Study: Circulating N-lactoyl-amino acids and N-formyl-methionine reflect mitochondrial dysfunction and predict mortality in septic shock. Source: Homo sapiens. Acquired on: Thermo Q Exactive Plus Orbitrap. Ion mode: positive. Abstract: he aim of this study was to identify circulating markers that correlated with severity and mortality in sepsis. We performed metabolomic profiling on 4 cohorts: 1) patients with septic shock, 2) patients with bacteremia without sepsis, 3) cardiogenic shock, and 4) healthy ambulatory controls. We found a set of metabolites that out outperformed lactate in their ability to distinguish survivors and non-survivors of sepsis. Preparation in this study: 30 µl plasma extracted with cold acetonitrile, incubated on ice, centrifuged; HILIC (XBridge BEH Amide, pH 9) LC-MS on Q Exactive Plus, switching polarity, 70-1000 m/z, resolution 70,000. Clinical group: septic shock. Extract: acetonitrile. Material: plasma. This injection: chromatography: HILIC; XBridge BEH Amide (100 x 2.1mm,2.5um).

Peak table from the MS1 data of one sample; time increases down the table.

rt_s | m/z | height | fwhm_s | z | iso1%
105 | 482.360 | 4.2e5 | 6 | - | -
105 | 416.316 | 3.5e5 | 5 | 1 | 32
105 | 502.295 | 3.4e5 | 12 | - | -
105 | 480.309 | 2.3e5 | 6 | - | -
105 | 100.041 | 1.9e5 | 6 | - | -
105 | 184.060 | 1.2e5 | 11 | - | -
105 | 200.997 | 1.1e5 | 49 | - | -
105 | 440.337 | 1.1e5 | 5 | - | -
105 | 531.309 | 6.4e4 | 7 | - | -
107 | 330.264 | 2.0e5 | 8 | - | -
107 | 201.044 | 1.9e5 | 11 | - | -
107 | 416.336 | 1.7e5 | 6 | - | -
107 | 132.102 | 1.5e5 | 12 | - | -
107 | 224.037 | 1.1e5 | 18 | - | -
107 | 145.076 | 1.1e5 | 15 | - | -
107 | 154.086 | 1.0e5 | 12 | - | -
107 | 846.753 | 9.7e4 | 23 | - | -
108 | 102.091 | 4.3e5 | 86 | - | -
108 | 340.248 | 3.3e5 | 9 | - | -
108 | 478.292 | 2.8e5 | 7 | 1 | 29
108 | 872.769 | 2.0e5 | 27 | 1 | 68
108 | 900.800 | 1.9e5 | 35 | - | -
108 | 175.034 | 1.2e5 | 13 | - | -
108 | 741.275 | 1.1e5 | 9 | - | -
108 | 898.784 | 1.1e5 | 24 | 1 | 67
108 | 97.040 | 8.5e4 | 44 | - | -
108 | 157.076 | 7.5e4 | 20 | - | -
108 | 116.107 | 5.7e4 | 85 | - | -
108 | 140.107 | 5.4e4 | 7 | - | -
108 | 788.671 | 5.2e4 | 9 | - | -
109 | 676.546 | 8.0e5 | 6 | - | -
109 | 218.092 | 4.7e5 | 14 | 1 | 14
109 | 673.528 | 4.6e5 | 7 | 1 | 38
109 | 400.342 | 4.6e5 | 6 | - | -
109 | 115.050 | 3.4e5 | 9 | - | -
109 | 424.342 | 3.3e5 | 6 | - | -
109 | 468.308 | 3.1e5 | 6 | 1 | 34
109 | 414.321 | 2.4e5 | 7 | - | -
109 | 454.292 | 2.1e5 | 7 | - | -
109 | 77.949 | 1.6e5 | 5 | - | -
109 | 100.624 | 1.5e5 | 8 | - | -
109 | 128.107 | 1.4e5 | 13 | - | -
109 | 99.532 | 1.3e5 | 7 | - | -
109 | 111.055 | 1.1e5 | 15 | - | -
109 | 248.128 | 1.0e5 | 12 | - | -
109 | 146.060 | 9.2e4 | 13 | - | -
109 | 205.086 | 7.7e4 | 61 | - | -
109 | 648.515 | 7.6e4 | 8 | - | -
110 | 100.080 | 1.1e6 | 8 | - | -
110 | 141.102 | 7.0e5 | 9 | - | -
110 | 230.084 | 6.8e5 | 8 | 1 | 9
110 | 187.144 | 6.0e5 | 11 | - | -
110 | 999.600 | 5.4e5 | 6 | - | -
110 | 144.102 | 4.4e5 | 11 | - | -
110 | 466.278 | 3.8e5 | 9 | - | -
110 | 72.081 | 3.6e5 | 50 | - | -
110 | 466.291 | 3.4e5 | 7 | - | -
110 | 122.058 | 2.9e5 | 9 | - | -
110 | 875.788 | 2.6e5 | 39 | - | -
110 | 398.326 | 2.0e5 | 8 | - | -
110 | 848.769 | 1.7e5 | 38 | - | -
110 | 484.287 | 1.5e5 | 6 | - | -
110 | 715.575 | 1.1e5 | 7 | - | -
110 | 339.201 | 9.6e4 | 13 | - | -
110 | 333.075 | 9.0e4 | 7 | - | -
110 | 75.059 | 6.6e4 | 6 | - | -
110 | 169.097 | 6.2e4 | 11 | - | -
110 | 256.263 | 6.2e4 | 78 | - | -
110 | 168.065 | 4.9e4 | 20 | - | -
111 | 330.137 | 8.4e5 | 20 | 1 | 21
111 | 522.286 | 7.0e5 | 20 | 1 | 26
111 | 86.060 | 5.6e5 | 9 | - | -
111 | 499.320 | 4.1e5 | 40 | - | -
111 | 538.260 | 1.8e5 | 21 | - | -
111 | 173.071 | 1.2e5 | 32 | - | -
111 | 396.311 | 1.1e5 | 8 | - | -
111 | 149.071 | 1.0e5 | 12 | - | -
111 | 915.811 | 8.6e4 | 26 | - | -
111 | 98.071 | 5.1e4 | 17 | - | -
112 | 192.159 | 5.2e5 | 20 | 1 | 11
112 | 388.189 | 1.9e5 | 13 | - | -
112 | 198.033 | 1.9e5 | 14 | - | -
112 | 371.298 | 1.3e5 | 9 | - | -
112 | 415.190 | 1.0e5 | 8 | - | -
112 | 361.182 | 9.1e4 | 21 | - | -
112 | 394.295 | 8.8e4 | 5 | - | -
112 | 197.001 | 6.8e4 | 26 | - | -
112 | 878.808 | 5.4e4 | 38 | - | -
114 | 129.066 | 1.1e6 | 9 | 1 | 5
114 | 87.055 | 4.9e5 | 9 | - | -
114 | 303.123 | 2.5e5 | 12 | - | -
114 | 901.804 | 1.3e5 | 29 | - | -
114 | 574.199 | 1.1e5 | 7 | - | -
114 | 849.773 | 9.7e4 | 33 | - | -
114 | 248.063 | 5.7e4 | 8 | - | -
114 | 397.160 | 5.5e4 | 7 | - | -
115 | 246.068 | 6.1e5 | 14 | - | -
115 | 874.785 | 4.2e5 | 38 | - | -
115 | 267.052 | 3.4e5 | 12 | - | -
115 | 227.060 | 2.5e5 | 13 | - | -
115 | 213.098 | 2.0e5 | 17 | - | -
115 | 190.090 | 1.6e5 | 14 | - | -
115 | 125.004 | 1.2e5 | 12 | - | -
115 | 349.139 | 6.7e4 | 23 | - | -
116 | 118.086 | 8.7e5 | 17 | - | -
116 | 100.072 | 7.2e5 | 5 | - | -
116 | 178.090 | 3.7e5 | 13 | - | -
116 | 902.815 | 1.6e5 | 41 | 1 | 66
116 | 128.008 | 6.5e4 | 10 | - | -
116 | 744.299 | 6.3e4 | 11 | - | -
116 | 227.175 | 4.9e4 | 13 | - | -
117 | 283.175 | 1.6e5 | 14 | - | -
118 | 388.254 | 1.2e6 | 16 | 1 | 18
118 | 344.228 | 8.6e5 | 16 | 1 | 15
118 | 432.280 | 6.5e5 | 19 | 1 | 19
118 | 142.086 | 4.9e5 | 11 | - | -
118 | 195.123 | 4.6e5 | 12 | 1 | 14
118 | 236.164 | 3.1e5 | 17 | - | -
118 | 876.800 | 2.8e5 | 44 | 1 | 52
118 | 200.103 | 2.3e5 | 12 | - | -
118 | 477.310 | 1.8e5 | 16 | - | -
118 | 256.175 | 1.5e5 | 12 | - | -
118 | 158.060 | 1.3e5 | 14 | - | -
118 | 132.044 | 1.1e5 | 10 | - | -
118 | 207.059 | 1.0e5 | 12 | - | -
118 | 139.087 | 9.6e4 | 24 | - | -
118 | 850.783 | 9.1e4 | 41 | 1 | 46
118 | 87.398 | 8.6e4 | 12 | - | -
118 | 184.170 | 7.9e4 | 10 | - | -
118 | 608.385 | 7.4e4 | 20 | - | -
118 | 374.174 | 7.2e4 | 15 | - | -
118 | 161.018 | 6.9e4 | 12 | - | -
118 | 375.195 | 6.8e4 | 18 | - | -
118 | 199.180 | 6.2e4 | 89 | - | -
118 | 84.619 | 6.0e4 | 11 | - | -
118 | 147.055 | 5.6e4 | 31 | - | -
118 | 328.231 | 4.7e4 | 9 | - | -
120 | 80.049 | 5.0e5 | 50 | - | -
120 | 239.149 | 3.7e5 | 13 | 1 | 14
120 | 253.133 | 1.2e5 | 29 | - | -
120 | 327.201 | 1.0e5 | 12 | - | -
120 | 338.103 | 8.2e4 | 18 | - | -
120 | 216.069 | 6.6e4 | 12 | - | -
120 | 544.268 | 5.8e4 | 21 | - | -
121 | 371.227 | 4.6e4 | 14 | - | -
122 | 300.201 | 3.9e5 | 16 | 1 | 14
122 | 264.190 | 2.3e5 | 11 | 1 | 29
122 | 143.118 | 1.9e5 | 12 | - | -
122 | 168.123 | 1.8e5 | 11 | - | -
122 | 186.126 | 9.4e4 | 13 | - | -
122 | 89.060 | 9.3e4 | 11 | - | -
122 | 172.097 | 7.0e4 | 47 | - | -
122 | 140.068 | 5.1e4 | 8 | - | -
122 | 171.113 | 4.9e4 | 12 | - | -
123 | 143.082 | 1.1e6 | 12 | 1 | 7
123 | 126.091 | 9.1e5 | 13 | 1 | 9
123 | 151.097 | 6.9e5 | 12 | 1 | 8
123 | 476.306 | 6.2e5 | 19 | - | -
123 | 243.182 | 3.6e5 | 14 | - | -
123 | 207.110 | 3.0e5 | 14 | 1 | 14
123 | 213.121 | 2.6e5 | 19 | - | -
123 | 564.359 | 1.8e5 | 22 | 1 | 38
123 | 165.066 | 1.3e5 | 13 | - | -
123 | 173.078 | 1.3e5 | 10 | - | -
123 | 298.097 | 1.2e5 | 16 | - | -
123 | 96.044 | 8.9e4 | 14 | - | -
123 | 230.186 | 8.1e4 | 14 | - | -
123 | 223.084 | 7.3e4 | 10 | - | -
123 | 484.288 | 7.1e4 | 7 | - | -
123 | 79.021 | 5.7e4 | 11 | - | -
123 | 258.066 | 5.5e4 | 12 | - | -
123 | 169.122 | 4.7e4 | 17 | - | -
123 | 540.335 | 4.6e4 | 6 | - | -
124 | 125.107 | 3.2e5 | 14 | - | -
124 | 199.108 | 8.3e4 | 13 | - | -
124 | 76.076 | 6.0e4 | 8 | - | -
124 | 129.052 | 5.9e4 | 8 | - | -
124 | 131.118 | 5.4e4 | 12 | - | -
126 | 173.128 | 7.8e5 | 13 | 1 | 8
126 | 101.071 | 1.2e5 | 13 | - | -
126 | 159.113 | 8.2e4 | 17 | - | -
126 | 289.248 | 5.5e4 | 19 | - | -
126 | 341.252 | 5.5e4 | 27 | - | -
127 | 244.191 | 5.6e5 | 20 | 1 | 16
127 | 226.180 | 4.9e5 | 22 | 1 | 14
127 | 126.066 | 1.9e5 | 13 | - | -
127 | 101.060 | 5.0e4 | 14 | - | -
128 | 159.076 | 1.1e5 | 12 | - | -
128 | 134.060 | 7.1e4 | 12 | - | -
129 | 170.081 | 4.2e5 | 12 | 1 | 8
129 | 128.071 | 1.9e5 | 16 | - | -
129 | 464.182 | 1.3e5 | 20 | 1 | 27
129 | 302.106 | 1.2e5 | 17 | - | -
129 | 479.275 | 9.8e4 | 22 | - | -
129 | 531.309 | 8.5e4 | 28 | - | -
129 | 302.244 | 7.2e4 | 17 | - | -
129 | 250.094 | 6.9e4 | 14 | - | -
129 | 376.096 | 6.8e4 | 23 | - | -
129 | 138.091 | 5.3e4 | 12 | - | -
129 | 522.222 | 5.3e4 | 30 | - | -
129 | 266.173 | 4.6e4 | 19 | - | -
129 | 81.070 | 4.5e4 | 61 | - | -
130 | 261.065 | 5.1e5 | 31 | - | -
130 | 75.055 | 3.5e5 | 14 | - | -
130 | 195.113 | 3.0e5 | 13 | 1 | 12
130 | 429.073 | 1.8e5 | 23 | - | -
130 | 156.077 | 1.2e5 | 18 | - | -
130 | 462.202 | 8.7e4 | 31 | - | -
130 | 478.197 | 8.4e4 | 29 | - | -
130 | 780.455 | 7.5e4 | 18 | - | -
130 | 210.074 | 7.1e4 | 10 | - | -
130 | 313.154 | 7.1e4 | 41 | - | -
130 | 188.103 | 6.2e4 | 11 | - | -
130 | 601.286 | 5.8e4 | 61 | - | -
130 | 486.236 | 5.4e4 | 29 | - | -
130 | 194.092 | 5.1e4 | 8 | - | -
130 | 188.092 | 5.0e4 | 26 | - | -
132 | 104.071 | 9.3e5 | 11 | 1 | 5
132 | 194.104 | 2.9e5 | 12 | - | -
132 | 153.059 | 1.3e5 | 11 | - | -
132 | 123.047 | 7.7e4 | 10 | - | -
132 | 87.044 | 6.1e4 | 11 | - | -
132 | 111.044 | 5.9e4 | 8 | - | -
132 | 176.058 | 5.8e4 | 18 | - | -
132 | 110.060 | 4.6e4 | 19 | - | -
133 | 618.216 | 8.8e4 | 23 | - | -
133 | 124.897 | 8.7e4 | 16 | - | -
133 | 251.128 | 6.3e4 | 19 | - | -
133 | 149.063 | 6.2e4 | 12 | - | -
133 | 135.047 | 5.4e4 | 10 | - | -
134 | 428.069 | 1.1e6 | 22 | - | -
134 | 544.339 | 9.5e5 | 24 | 1 | 31
134 | 167.074 | 4.7e5 | 11 | 1 | 9
134 | 333.144 | 3.4e5 | 21 | 1 | 19
134 | 164.074 | 2.7e5 | 11 | - | -
134 | 274.119 | 2.5e5 | 14 | 1 | 19
134 | 658.287 | 2.2e5 | 28 | 1 | 35
134 | 568.339 | 1.5e5 | 20 | 1 | 30
134 | 220.060 | 1.1e5 | 16 | - | -
134 | 430.064 | 9.1e4 | 22 | - | -
134 | 99.044 | 9.0e4 | 12 | - | -
134 | 505.279 | 8.1e4 | 19 | - | -
134 | 299.196 | 7.5e4 | 24 | - | -
134 | 243.134 | 7.2e4 | 35 | - | -
134 | 471.197 | 6.9e4 | 14 | - | -
134 | 317.150 | 6.3e4 | 36 | - | -
134 | 366.264 | 5.8e4 | 23 | - | -
134 | 181.170 | 5.8e4 | 12 | - | -
134 | 570.356 | 5.4e4 | 12 | - | -
134 | 262.069 | 4.9e4 | 30 | - | -
134 | 496.370 | 4.8e4 | 14 | - | -
135 | 130.159 | 4.9e5 | 16 | 1 | 9
135 | 602.242 | 4.9e5 | 23 | 1 | 31
135 | 340.248 | 2.9e5 | 25 | - | -
135 | 546.355 | 1.9e5 | 25 | 1 | 41
135 | 510.355 | 1.7e5 | 19 | 1 | 28
135 | 384.079 | 1.3e5 | 22 | - | -
135 | 496.378 | 1.0e5 | 23 | - | -
135 | 526.257 | 1.0e5 | 22 | - | -
135 | 126.895 | 7.6e4 | 17 | - | -
135 | 127.050 | 6.5e4 | 22 | - | -
135 | 211.108 | 5.9e4 | 13 | - | -
135 | 148.039 | 5.1e4 | 46 | - | -
135 | 169.170 | 5.1e4 | 12 | - | -
136 | 295.122 | 5.0e4 | 10 | - | -
138 | 154.063 | 1.8e5 | 16 | - | -
138 | 526.292 | 1.2e5 | 21 | - | -
138 | 542.323 | 8.1e4 | 17 | - | -
138 | 141.066 | 6.4e4 | 13 | - | -
138 | 178.036 | 4.9e4 | 54 | - | -
139 | 177.066 | 6.8e5 | 17 | 1 | 9
139 | 504.275 | 2.7e5 | 24 | - | -
139 | 416.316 | 1.9e5 | 33 | 1 | 29
139 | 127.087 | 1.5e5 | 13 | - | -
139 | 414.321 | 1.3e5 | 24 | 1 | 33
139 | 123.092 | 1.1e5 | 18 | - | -
139 | 108.044 | 9.2e4 | 12 | - | -
139 | 124.076 | 7.7e4 | 13 | - | -
139 | 230.175 | 6.6e4 | 17 | - | -
139 | 93.021 | 5.9e4 | 83 | - | -
139 | 508.340 | 4.9e4 | 22 | - | -
139 | 534.296 | 4.8e4 | 16 | - | -
140 | 154.050 | 8.9e5 | 11 | 1 | 8
140 | 130.086 | 7.0e5 | 13 | 1 | 6
140 | 183.113 | 6.1e5 | 11 | 1 | 10
140 | 175.048 | 4.7e5 | 10 | 1 | 8
140 | 600.285 | 2.5e5 | 44 | - | -
140 | 122.081 | 2.5e5 | 37 | - | -
140 | 482.361 | 1.7e5 | 22 | 1 | 29
140 | 103.039 | 1.3e5 | 15 | - | -
140 | 500.323 | 1.0e5 | 40 | - | -
140 | 110.035 | 9.0e4 | 13 | - | -
140 | 242.077 | 7.9e4 | 12 | - | -
140 | 339.236 | 5.3e4 | 26 | - | -
141 | 328.248 | 7.7e5 | 29 | 1 | 20
141 | 151.061 | 6.0e5 | 11 | 1 | 7
141 | 194.081 | 3.5e5 | 15 | - | -
141 | 518.321 | 3.0e5 | 13 | - | -
141 | 482.323 | 2.6e5 | 24 | 1 | 27
141 | 224.067 | 2.2e5 | 13 | - | -
141 | 285.181 | 1.9e5 | 25 | 1 | 19
141 | 98.060 | 1.4e5 | 22 | - | -
141 | 757.271 | 1.2e5 | 15 | 1 | 47
141 | 337.142 | 1.2e5 | 37 | - | -
141 | 178.086 | 1.0e5 | 13 | - | -
141 | 94.065 | 1.0e5 | 16 | - | -
141 | 119.086 | 9.8e4 | 57 | - | -
141 | 339.134 | 8.0e4 | 12 | - | -
141 | 212.164 | 7.8e4 | 18 | - | -
141 | 259.177 | 7.2e4 | 11 | - | -
141 | 263.075 | 6.4e4 | 10 | - | -
141 | 381.227 | 6.4e4 | 15 | - | -
141 | 416.337 | 5.9e4 | 22 | - | -
141 | 147.003 | 5.6e4 | 13 | - | -
141 | 98.096 | 5.5e4 | 11 | - | -
141 | 440.337 | 5.1e4 | 18 | - | -
142 | 494.324 | 8.4e5 | 22 | 1 | 27
142 | 177.112 | 3.4e5 | 15 | 1 | 9
142 | 218.150 | 3.2e5 | 11 | 1 | 12
142 | 468.308 | 2.4e5 | 23 | - | -
142 | 274.183 | 2.1e5 | 24 | 1 | 19
142 | 578.245 | 1.3e5 | 24 | - | -
142 | 176.071 | 1.2e5 | 15 | - | -
142 | 316.240 | 1.1e5 | 28 | - | -
142 | 162.055 | 1.0e5 | 13 | - | -
142 | 480.308 | 1.0e5 | 22 | 1 | 32
142 | 182.079 | 6.1e4 | 11 | - | -
142 | 554.393 | 5.6e4 | 13 | - | -
142 | 597.326 | 5.0e4 | 40 | - | -
144 | 230.085 | 2.5e5 | 13 | - | -
144 | 104.992 | 1.3e5 | 34 | - | -
144 | 145.061 | 1.2e5 | 10 | - | -
144 | 199.094 | 1.0e5 | 15 | - | -
144 | 238.107 | 1.0e5 | 20 | - | -
144 | 484.363 | 9.8e4 | 29 | 1 | 37
144 | 134.081 | 9.3e4 | 11 | - | -
144 | 168.113 | 8.2e4 | 13 | - | -
144 | 318.254 | 8.1e4 | 24 | - | -
144 | 121.050 | 6.6e4 | 13 | - | -
144 | 276.200 | 5.0e4 | 19 | - | -
144 | 253.143 | 4.6e4 | 12 | - | -
145 | 137.046 | 1.2e5 | 10 | - | -
145 | 148.097 | 7.9e4 | 11 | - | -
145 | 147.076 | 4.5e4 | 8 | - | -
146 | 129.066 | 2.0e5 | 10 | - | -
146 | 251.077 | 1.3e5 | 10 | - | -
146 | 84.044 | 1.3e5 | 64 | - | -
146 | 95.024 | 1.1e5 | 8 | - | -
146 | 112.051 | 1.1e5 | 7 | - | -
146 | 157.097 | 8.5e4 | 12 | - | -
146 | 152.028 | 7.3e4 | 10 | - | -
146 | 293.147 | 5.8e4 | 5 | - | -
146 | 85.028 | 5.6e4 | 35 | - | -
147 | 109.032 | 2.0e5 | 6 | - | -
147 | 329.218 | 5.2e4 | 8 | - | -
149 | 386.290 | 4.1e5 | 32 | 1 | 19
149 | 338.232 | 2.8e5 | 24 | - | -
149 | 184.108 | 2.6e5 | 17 | - | -
149 | 145.097 | 2.5e5 | 12 | - | -
149 | 360.101 | 2.1e5 | 23 | 1 | 21
149 | 260.059 | 1.9e5 | 13 | - | -
149 | 412.306 | 1.7e5 | 28 | 1 | 21
149 | 388.306 | 1.6e5 | 30 | - | -
149 | 328.186 | 1.5e5 | 14 | - | -
149 | 478.293 | 1.4e5 | 25 | 1 | 31
149 | 355.263 | 7.8e4 | 22 | - | -
149 | 167.079 | 6.5e4 | 5 | - | -
149 | 469.312 | 6.1e4 | 23 | - | -
150 | 454.293 | 1.3e5 | 28 | - | -
150 | 141.004 | 8.4e4 | 11 | - | -
150 | 227.150 | 5.2e4 | 11 | - | -
151 | 228.069 | 2.7e5 | 23 | - | -
151 | 313.220 | 1.3e5 | 35 | - | -
151 | 284.139 | 7.7e4 | 16 | - | -
152 | 314.225 | 6.3e4 | 20 | - | -
152 | 167.154 | 5.6e4 | 11 | - | -
153 | 127.087 | 1.7e5 | 5 | - | -
154 | 86.060 | 1.1e6 | 6 | - | -
154 | 150.058 | 6.7e5 | 4 | - | -
154 | 96.044 | 9.8e4 | 14 | - | -
154 | 251.178 | 6.8e4 | 11 | - | -
154 | 385.278 | 5.0e4 | 33 | - | -
156 | 312.217 | 7.7e5 | 20 | - | -
156 | 535.322 | 7.3e5 | 26 | - | -
156 | 302.233 | 6.5e5 | 23 | 1 | 16
156 | 463.270 | 5.7e5 | 33 | - | -
156 | 158.092 | 2.6e5 | 11 | - | -
156 | 561.357 | 1.9e5 | 21 | 1 | 36
156 | 510.354 | 1.7e5 | 12 | 1 | 38
156 | 336.217 | 1.6e5 | 19 | 1 | 23
156 | 576.330 | 1.4e5 | 11 | 1 | 40
156 | 574.353 | 1.0e5 | 14 | 1 | 41
156 | 640.292 | 6.6e4 | 12 | 1 | 32
156 | 537.327 | 6.0e4 | 32 | - | -
156 | 122.069 | 5.4e4 | 13 | - | -
156 | 133.329 | 4.9e4 | 33 | - | -
157 | 102.066 | 6.3e5 | 11 | - | -
157 | 127.087 | 4.5e5 | 8 | 1 | 6
157 | 85.028 | 8.7e4 | 5 | - | -
157 | 155.154 | 6.2e4 | 15 | - | -
